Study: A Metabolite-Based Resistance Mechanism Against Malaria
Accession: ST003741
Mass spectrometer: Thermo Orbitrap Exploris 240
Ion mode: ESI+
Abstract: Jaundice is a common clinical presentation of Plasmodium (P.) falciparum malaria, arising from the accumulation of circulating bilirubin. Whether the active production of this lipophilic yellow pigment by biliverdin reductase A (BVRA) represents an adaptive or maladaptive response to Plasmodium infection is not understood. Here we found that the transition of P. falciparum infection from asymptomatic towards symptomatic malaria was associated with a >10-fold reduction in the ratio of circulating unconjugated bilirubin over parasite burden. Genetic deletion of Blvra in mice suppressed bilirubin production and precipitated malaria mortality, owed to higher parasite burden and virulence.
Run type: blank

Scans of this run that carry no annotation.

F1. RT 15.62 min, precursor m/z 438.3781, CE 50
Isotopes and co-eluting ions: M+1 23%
m/z (Th) | INTENSITY
330.5408 | 100
362.8065 | 92
52.4428 | 88
94.4323 | 81
65.3505 | 74

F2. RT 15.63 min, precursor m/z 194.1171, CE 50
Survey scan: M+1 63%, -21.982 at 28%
m/z (Th) | INTENSITY
135.0440 | 100
194.1170 | 45
58.0652 | 28
107.0494 | 24
170.8406 | 7

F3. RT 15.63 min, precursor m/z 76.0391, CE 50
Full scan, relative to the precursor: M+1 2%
m/z (Th) | INTENSITY
76.0393 | 100
52.5797 | 73
48.9516 | 68
41.1372 | 57
42.1043 | 57

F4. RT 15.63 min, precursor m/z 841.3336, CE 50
m/z (Th) | INTENSITY
110.0713 | 100
120.0808 | 50
129.1025 | 35
618.4355 | 32

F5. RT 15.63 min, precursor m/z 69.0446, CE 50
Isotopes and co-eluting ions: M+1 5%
m/z (Th) | INTENSITY
69.0448 | 100
44.1903 | 11

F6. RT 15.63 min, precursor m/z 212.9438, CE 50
m/z (Th) | INTENSITY
167.0304 | 100
189.2776 | 94
49.2806 | 93
95.5938 | 91

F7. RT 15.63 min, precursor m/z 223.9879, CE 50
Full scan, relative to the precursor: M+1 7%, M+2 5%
m/z (Th) | INTENSITY
113.0677 | 100
86.7667 | 97
50.9318 | 97
104.9490 | 97
68.7030 | 96

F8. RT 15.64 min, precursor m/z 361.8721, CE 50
m/z (Th) | INTENSITY
79.7689 | 100
138.8594 | 100
108.7151 | 95

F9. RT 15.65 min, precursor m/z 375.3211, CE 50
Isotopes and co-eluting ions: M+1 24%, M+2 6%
m/z (Th) | INTENSITY
245.3899 | 100
52.5370 | 99
88.3007 | 96
59.5229 | 91

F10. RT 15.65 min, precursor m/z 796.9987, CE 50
m/z (Th) | INTENSITY
110.0716 | 100
86.0963 | 47
84.0809 | 44
181.0167 | 31
630.2207 | 30

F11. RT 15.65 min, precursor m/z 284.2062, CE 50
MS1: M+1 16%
m/z (Th) | INTENSITY
148.4053 | 100
116.5006 | 98
267.9456 | 95

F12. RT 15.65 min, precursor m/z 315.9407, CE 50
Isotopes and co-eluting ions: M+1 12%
m/z (Th) | INTENSITY
111.1093 | 100
115.3096 | 98

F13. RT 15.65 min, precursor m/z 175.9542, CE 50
m/z (Th) | INTENSITY
45.3453 | 100
54.5936 | 100
59.8773 | 95

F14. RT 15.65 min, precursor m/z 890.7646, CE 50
m/z (Th) | INTENSITY
538.1061 | 100
547.4140 | 95
443.2198 | 85

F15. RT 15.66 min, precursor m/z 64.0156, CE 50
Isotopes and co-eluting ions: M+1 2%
m/z (Th) | INTENSITY
48.0550 | 100
58.3022 | 93
55.5363 | 93
47.1785 | 92
54.1000 | 91
41.1223 | 90
56.6966 | 87
62.1536 | 86
62.4033 | 83
47.3601 | 82

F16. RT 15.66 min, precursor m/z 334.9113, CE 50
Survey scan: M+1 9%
m/z (Th) | INTENSITY
94.5265 | 100
60.1429 | 97
92.7338 | 94
52.0961 | 90

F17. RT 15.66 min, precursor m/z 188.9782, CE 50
m/z (Th) | INTENSITY
60.0834 | 100
121.9721 | 100
135.6807 | 86

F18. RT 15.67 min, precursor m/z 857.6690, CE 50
m/z (Th) | INTENSITY
571.4816 | 100
404.3288 | 91

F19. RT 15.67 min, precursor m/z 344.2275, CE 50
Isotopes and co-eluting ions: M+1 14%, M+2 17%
m/z (Th) | INTENSITY
114.6326 | 100
161.2688 | 94
77.2192 | 92
74.5529 | 92
94.6924 | 90
229.2138 | 89
78.0321 | 84
94.4705 | 80

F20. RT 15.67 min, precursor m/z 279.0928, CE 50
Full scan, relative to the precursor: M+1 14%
m/z (Th) | INTENSITY
279.0938 | 100
138.1617 | 45
211.8073 | 43
130.1318 | 42

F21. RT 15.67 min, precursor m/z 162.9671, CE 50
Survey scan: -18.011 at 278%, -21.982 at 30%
m/z (Th) | INTENSITY
118.0081 | 100
52.5002 | 87
40.7226 | 80
44.2722 | 70

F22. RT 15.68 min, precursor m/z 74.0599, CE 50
m/z (Th) | INTENSITY
46.0650 | 100
74.0600 | 12

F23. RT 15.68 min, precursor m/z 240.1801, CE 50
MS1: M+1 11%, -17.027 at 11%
m/z (Th) | INTENSITY
150.1732 | 100
152.7265 | 87
180.8123 | 82

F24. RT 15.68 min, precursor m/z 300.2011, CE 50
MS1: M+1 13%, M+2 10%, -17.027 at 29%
m/z (Th) | INTENSITY
89.0599 | 100
297.5207 | 97
124.8164 | 93
71.5812 | 80
76.8421 | 78
84.0562 | 74

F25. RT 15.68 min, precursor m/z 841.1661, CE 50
m/z (Th) | INTENSITY
411.0101 | 100
512.0847 | 83

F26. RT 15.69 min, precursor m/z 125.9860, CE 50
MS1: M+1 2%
m/z (Th) | INTENSITY
84.9598 | 100
79.8831 | 47
59.0889 | 41

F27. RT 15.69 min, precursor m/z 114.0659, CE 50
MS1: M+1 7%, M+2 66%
m/z (Th) | INTENSITY
44.0494 | 100
114.0662 | 94
72.0807 | 24
111.0710 | 12

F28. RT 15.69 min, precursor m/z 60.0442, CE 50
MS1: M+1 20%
m/z (Th) | INTENSITY
60.0443 | 100
43.0178 | 38
42.0337 | 2

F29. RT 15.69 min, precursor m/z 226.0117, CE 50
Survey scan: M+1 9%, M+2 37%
m/z (Th) | INTENSITY
63.4718 | 100
116.6410 | 96
223.7236 | 87
169.3490 | 86
62.1414 | 86
56.8155 | 81
131.0360 | 77

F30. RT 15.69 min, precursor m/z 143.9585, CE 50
m/z (Th) | INTENSITY
72.0806 | 100
133.8533 | 51
47.4865 | 48

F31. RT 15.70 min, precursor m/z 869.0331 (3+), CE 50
m/z (Th) | INTENSITY
824.3542 | 100
522.0634 | 97
1389.1353 | 85

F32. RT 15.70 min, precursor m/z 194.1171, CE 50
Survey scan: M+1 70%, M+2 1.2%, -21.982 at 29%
m/z (Th) | INTENSITY
135.0440 | 100
194.1170 | 60
58.0652 | 31
107.0493 | 23

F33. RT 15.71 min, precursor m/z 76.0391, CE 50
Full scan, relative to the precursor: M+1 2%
m/z (Th) | INTENSITY
76.0393 | 100
58.0650 | 56
73.7042 | 49
40.3761 | 48
58.3433 | 46

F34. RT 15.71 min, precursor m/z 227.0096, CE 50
m/z (Th) | INTENSITY
68.7482 | 100
51.8936 | 92
59.8031 | 89
77.2829 | 87
64.6224 | 84
54.2801 | 83
75.8887 | 80

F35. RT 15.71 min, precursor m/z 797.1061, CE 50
m/z (Th) | INTENSITY
512.2865 | 100
793.3771 | 89
687.1270 | 80
773.5002 | 74
622.7446 | 71

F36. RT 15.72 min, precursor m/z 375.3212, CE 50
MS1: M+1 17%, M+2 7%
m/z (Th) | INTENSITY
90.8687 | 100
101.3343 | 99
178.6118 | 93
239.1819 | 89
96.2512 | 82

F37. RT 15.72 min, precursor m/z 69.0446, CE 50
m/z (Th) | INTENSITY
69.0446 | 100
40.8982 | 10
45.2474 | 9
46.7303 | 8
57.1662 | 8

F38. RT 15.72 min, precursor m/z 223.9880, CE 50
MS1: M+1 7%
m/z (Th) | INTENSITY
51.9509 | 100
95.0141 | 98
91.5385 | 82

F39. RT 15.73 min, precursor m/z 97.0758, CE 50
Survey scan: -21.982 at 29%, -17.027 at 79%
m/z (Th) | INTENSITY
97.0759 | 100
55.8381 | 10
47.4299 | 9
42.9819 | 9
42.0202 | 9

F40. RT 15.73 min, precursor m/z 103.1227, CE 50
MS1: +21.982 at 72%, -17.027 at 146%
m/z (Th) | INTENSITY
86.0964 | 100
58.0651 | 82
54.4900 | 44
84.4361 | 44
83.2409 | 38

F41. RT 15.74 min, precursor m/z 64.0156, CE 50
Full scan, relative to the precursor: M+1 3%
m/z (Th) | INTENSITY
54.9977 | 100

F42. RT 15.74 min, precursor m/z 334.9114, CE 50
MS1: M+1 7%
m/z (Th) | INTENSITY
120.3765 | 100
161.9707 | 91

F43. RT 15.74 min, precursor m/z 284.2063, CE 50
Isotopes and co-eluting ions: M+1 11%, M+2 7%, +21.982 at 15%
m/z (Th) | INTENSITY
228.4329 | 100
58.8556 | 88
228.5139 | 86
84.0754 | 84
100.3422 | 76
64.2555 | 75
64.6609 | 73
159.3481 | 71
66.7210 | 69

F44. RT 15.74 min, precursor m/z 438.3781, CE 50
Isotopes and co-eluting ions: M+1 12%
m/z (Th) | INTENSITY
63.6503 | 100
76.5599 | 92

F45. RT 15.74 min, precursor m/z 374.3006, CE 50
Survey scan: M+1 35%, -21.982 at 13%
m/z (Th) | INTENSITY
166.0655 | 100
310.0011 | 96
225.1004 | 90
67.0776 | 87

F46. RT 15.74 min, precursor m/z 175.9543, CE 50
m/z (Th) | INTENSITY
97.4313 | 100
43.2723 | 88
163.2393 | 87
95.1078 | 86
57.2922 | 82

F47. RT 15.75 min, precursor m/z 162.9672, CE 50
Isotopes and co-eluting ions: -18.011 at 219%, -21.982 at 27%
m/z (Th) | INTENSITY
137.2475 | 100
95.9526 | 83

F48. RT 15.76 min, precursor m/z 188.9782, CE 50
m/z (Th) | INTENSITY
106.8182 | 100
112.3811 | 91
64.6995 | 88
48.0434 | 85
79.3167 | 84

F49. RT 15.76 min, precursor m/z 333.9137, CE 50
m/z (Th) | INTENSITY
91.0544 | 100
58.0652 | 49
92.0574 | 44

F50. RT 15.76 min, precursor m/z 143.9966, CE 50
m/z (Th) | INTENSITY
72.0810 | 100
50.9055 | 84
91.0379 | 80
49.9623 | 65

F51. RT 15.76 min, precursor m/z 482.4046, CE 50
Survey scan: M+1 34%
m/z (Th) | INTENSITY
62.2791 | 100
235.4919 | 98
196.9557 | 88
199.2148 | 86

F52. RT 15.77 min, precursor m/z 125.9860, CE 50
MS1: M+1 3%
m/z (Th) | INTENSITY
84.9596 | 100
54.6719 | 57
41.2030 | 46
40.6846 | 44
61.6528 | 42

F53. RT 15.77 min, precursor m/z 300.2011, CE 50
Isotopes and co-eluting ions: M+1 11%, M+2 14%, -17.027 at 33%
m/z (Th) | INTENSITY
81.9420 | 100
281.3096 | 98
106.9157 | 92
89.0598 | 89

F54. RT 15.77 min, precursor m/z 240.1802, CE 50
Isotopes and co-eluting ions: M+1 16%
m/z (Th) | INTENSITY
228.4390 | 100
135.5742 | 75
138.0427 | 71
93.8379 | 62

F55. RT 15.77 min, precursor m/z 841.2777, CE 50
m/z (Th) | INTENSITY
469.0381 | 100
661.7213 | 91
508.9353 | 87
543.8779 | 85
559.4564 | 85
654.1981 | 82
518.8789 | 79
662.8331 | 77
685.9155 | 77
416.7330 | 76

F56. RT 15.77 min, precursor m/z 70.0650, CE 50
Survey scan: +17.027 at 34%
m/z (Th) | INTENSITY
70.0653 | 100
45.7194 | 23

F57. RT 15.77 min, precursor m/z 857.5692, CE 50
m/z (Th) | INTENSITY
718.0776 | 100
660.8747 | 99

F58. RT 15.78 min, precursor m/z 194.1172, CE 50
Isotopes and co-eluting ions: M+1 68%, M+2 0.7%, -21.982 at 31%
m/z (Th) | INTENSITY
135.0440 | 100
194.1172 | 59
58.0650 | 37
107.0495 | 27

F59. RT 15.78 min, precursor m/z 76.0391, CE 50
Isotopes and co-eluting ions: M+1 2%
m/z (Th) | INTENSITY
76.0394 | 100
55.1833 | 43
41.2548 | 42
41.7183 | 40
62.5849 | 36

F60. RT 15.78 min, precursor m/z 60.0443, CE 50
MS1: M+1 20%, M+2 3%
m/z (Th) | INTENSITY
60.0443 | 100
43.0178 | 37
42.0337 | 2
46.9595 | 1

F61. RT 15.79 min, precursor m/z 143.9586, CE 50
m/z (Th) | INTENSITY
72.0809 | 100
47.2508 | 58
61.3761 | 54

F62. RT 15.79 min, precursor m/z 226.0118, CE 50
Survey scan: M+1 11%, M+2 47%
m/z (Th) | INTENSITY
69.0787 | 100
114.6614 | 96
154.4958 | 91
72.7045 | 88
86.5660 | 87

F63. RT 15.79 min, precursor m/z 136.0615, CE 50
m/z (Th) | INTENSITY
136.0617 | 100
48.0059 | 10
90.0360 | 9
79.9643 | 9

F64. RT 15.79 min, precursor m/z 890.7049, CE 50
m/z (Th) | INTENSITY
110.0712 | 100
120.0805 | 34
129.1026 | 26
850.4387 | 20

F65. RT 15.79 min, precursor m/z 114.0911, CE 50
m/z (Th) | INTENSITY
44.0494 | 100
114.0915 | 34

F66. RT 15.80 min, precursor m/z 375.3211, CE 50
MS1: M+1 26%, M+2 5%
m/z (Th) | INTENSITY
66.0981 | 100
222.5356 | 88

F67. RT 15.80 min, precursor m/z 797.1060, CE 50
m/z (Th) | INTENSITY
432.8538 | 100
550.5990 | 91

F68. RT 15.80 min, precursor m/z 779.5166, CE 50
m/z (Th) | INTENSITY
521.8159 | 100
518.9218 | 96
527.5602 | 96
453.0789 | 91

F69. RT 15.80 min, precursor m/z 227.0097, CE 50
m/z (Th) | INTENSITY
68.7385 | 100
52.0014 | 100
72.2555 | 92
55.6415 | 90
91.3908 | 88
114.2018 | 87
95.3051 | 85

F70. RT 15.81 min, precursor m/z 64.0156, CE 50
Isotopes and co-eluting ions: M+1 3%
m/z (Th) | INTENSITY
43.2250 | 100
55.3918 | 98
59.7829 | 96
45.8250 | 96
46.9845 | 95
46.9732 | 94
47.5207 | 94
49.3723 | 94
52.3817 | 90
47.2704 | 89

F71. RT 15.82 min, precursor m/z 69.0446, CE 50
m/z (Th) | INTENSITY
69.0447 | 100
47.2386 | 8
48.6636 | 8

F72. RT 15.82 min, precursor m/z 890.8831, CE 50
m/z (Th) | INTENSITY
110.0713 | 100
120.0814 | 27
129.1020 | 26
227.9734 | 14

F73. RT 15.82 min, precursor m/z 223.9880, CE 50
m/z (Th) | INTENSITY
81.9025 | 100
176.1252 | 97
94.3983 | 93
112.4757 | 88

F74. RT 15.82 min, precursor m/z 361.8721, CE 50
m/z (Th) | INTENSITY
313.7648 | 100
105.1009 | 99
188.0226 | 97
324.3268 | 87

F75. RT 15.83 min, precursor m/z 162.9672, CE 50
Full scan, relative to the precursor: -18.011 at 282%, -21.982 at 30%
m/z (Th) | INTENSITY
92.9753 | 100
113.6980 | 95
62.5974 | 92
56.9073 | 88
88.8222 | 79
60.8946 | 78

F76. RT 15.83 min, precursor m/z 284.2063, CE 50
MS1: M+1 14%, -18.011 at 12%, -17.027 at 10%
m/z (Th) | INTENSITY
148.2117 | 100
161.0589 | 91
219.3661 | 89
87.3264 | 85

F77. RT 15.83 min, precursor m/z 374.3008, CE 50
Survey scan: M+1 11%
m/z (Th) | INTENSITY
228.4371 | 100
70.2789 | 77
67.7829 | 70
51.8951 | 68
160.1349 | 66
63.6050 | 63
151.3527 | 62
142.6290 | 62
70.4293 | 61

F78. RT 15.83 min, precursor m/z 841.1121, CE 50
m/z (Th) | INTENSITY
110.0715 | 100
276.1542 | 29
322.0112 | 27
750.1132 | 25
269.1246 | 24

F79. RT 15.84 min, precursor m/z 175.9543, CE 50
m/z (Th) | INTENSITY
158.1248 | 100
55.6202 | 97
58.5921 | 91

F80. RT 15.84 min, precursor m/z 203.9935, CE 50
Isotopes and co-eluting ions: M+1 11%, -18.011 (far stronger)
m/z (Th) | INTENSITY
171.0481 | 100
46.2598 | 88
50.5339 | 88
51.4774 | 87
55.9608 | 85

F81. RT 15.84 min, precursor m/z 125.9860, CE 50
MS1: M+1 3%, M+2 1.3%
m/z (Th) | INTENSITY
84.9600 | 100
123.3577 | 46
91.1402 | 39
50.5419 | 38
43.7338 | 36
43.0632 | 36
49.0292 | 35

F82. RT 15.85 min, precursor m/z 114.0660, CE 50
m/z (Th) | INTENSITY
114.0664 | 100
44.0494 | 78
72.0809 | 21
86.0602 | 15
62.9906 | 12

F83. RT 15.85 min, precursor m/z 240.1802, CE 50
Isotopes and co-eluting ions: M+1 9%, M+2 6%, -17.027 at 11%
m/z (Th) | INTENSITY
87.7934 | 100
161.8045 | 92
62.2282 | 89
77.0535 | 82
60.5171 | 79
162.3279 | 79

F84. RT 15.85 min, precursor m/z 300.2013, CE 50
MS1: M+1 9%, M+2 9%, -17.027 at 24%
m/z (Th) | INTENSITY
81.2684 | 100
82.1432 | 99
213.6305 | 97
229.2081 | 94
78.6983 | 89
79.4118 | 84
65.2492 | 83

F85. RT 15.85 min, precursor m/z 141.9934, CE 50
m/z (Th) | INTENSITY
100.9670 | 100
118.9679 | 59
59.9302 | 55
59.9404 | 42
90.8792 | 37

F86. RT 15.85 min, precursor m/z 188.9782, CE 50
m/z (Th) | INTENSITY
44.1706 | 100
94.4596 | 85
78.8258 | 82

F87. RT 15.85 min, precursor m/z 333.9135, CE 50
m/z (Th) | INTENSITY
91.0544 | 100
58.0651 | 58
67.4344 | 29
58.4362 | 27

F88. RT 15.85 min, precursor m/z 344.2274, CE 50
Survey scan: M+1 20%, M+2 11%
m/z (Th) | INTENSITY
125.5829 | 100
201.5471 | 97
55.2959 | 92
218.9617 | 89
111.6382 | 77

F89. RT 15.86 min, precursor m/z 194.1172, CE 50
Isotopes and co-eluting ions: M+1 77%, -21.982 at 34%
m/z (Th) | INTENSITY
135.0439 | 100
194.1175 | 62
58.0651 | 25
107.0492 | 19

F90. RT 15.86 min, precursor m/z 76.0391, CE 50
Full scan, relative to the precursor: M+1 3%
m/z (Th) | INTENSITY
76.0394 | 100
72.9370 | 31

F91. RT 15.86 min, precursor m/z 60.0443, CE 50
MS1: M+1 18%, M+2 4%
m/z (Th) | INTENSITY
60.0443 | 100
43.0178 | 35
42.0339 | 1

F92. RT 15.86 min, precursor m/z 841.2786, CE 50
m/z (Th) | INTENSITY
110.0710 | 100
120.0814 | 26
228.4275 | 22
170.3184 | 17
111.6523 | 16
94.4004 | 15

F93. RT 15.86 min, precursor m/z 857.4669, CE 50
m/z (Th) | INTENSITY
612.0977 | 100

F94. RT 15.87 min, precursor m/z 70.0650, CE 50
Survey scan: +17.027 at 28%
m/z (Th) | INTENSITY
70.0652 | 100
41.5442 | 27

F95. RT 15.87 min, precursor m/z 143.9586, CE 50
m/z (Th) | INTENSITY
72.0808 | 100
65.1233 | 47
96.0913 | 46
49.2250 | 44
111.2018 | 44

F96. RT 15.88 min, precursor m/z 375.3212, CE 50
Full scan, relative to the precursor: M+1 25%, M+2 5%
m/z (Th) | INTENSITY
220.3659 | 100
220.0554 | 97
304.8540 | 89
134.2689 | 86
244.1599 | 84
63.7997 | 80

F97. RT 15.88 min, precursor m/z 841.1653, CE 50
m/z (Th) | INTENSITY
795.8375 | 100
633.5283 | 88
541.8558 | 86
407.0919 | 84
656.6973 | 84
404.6142 | 82
508.8206 | 80
585.8876 | 80
828.9688 | 79
434.5968 | 79

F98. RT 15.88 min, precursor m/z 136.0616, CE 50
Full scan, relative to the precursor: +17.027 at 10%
m/z (Th) | INTENSITY
136.0617 | 100
133.3454 | 12
47.9283 | 11
58.3189 | 10
90.9060 | 10
78.4148 | 10
57.5125 | 10
41.6435 | 9

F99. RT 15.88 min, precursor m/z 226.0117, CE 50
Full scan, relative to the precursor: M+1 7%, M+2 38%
m/z (Th) | INTENSITY
133.9751 | 100
55.1811 | 89
71.6184 | 89
139.1963 | 88
50.3674 | 86
182.7385 | 85

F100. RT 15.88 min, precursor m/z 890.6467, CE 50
m/z (Th) | INTENSITY
110.0711 | 100
129.1028 | 31
213.5963 | 15
733.4499 | 14
453.6231 | 14
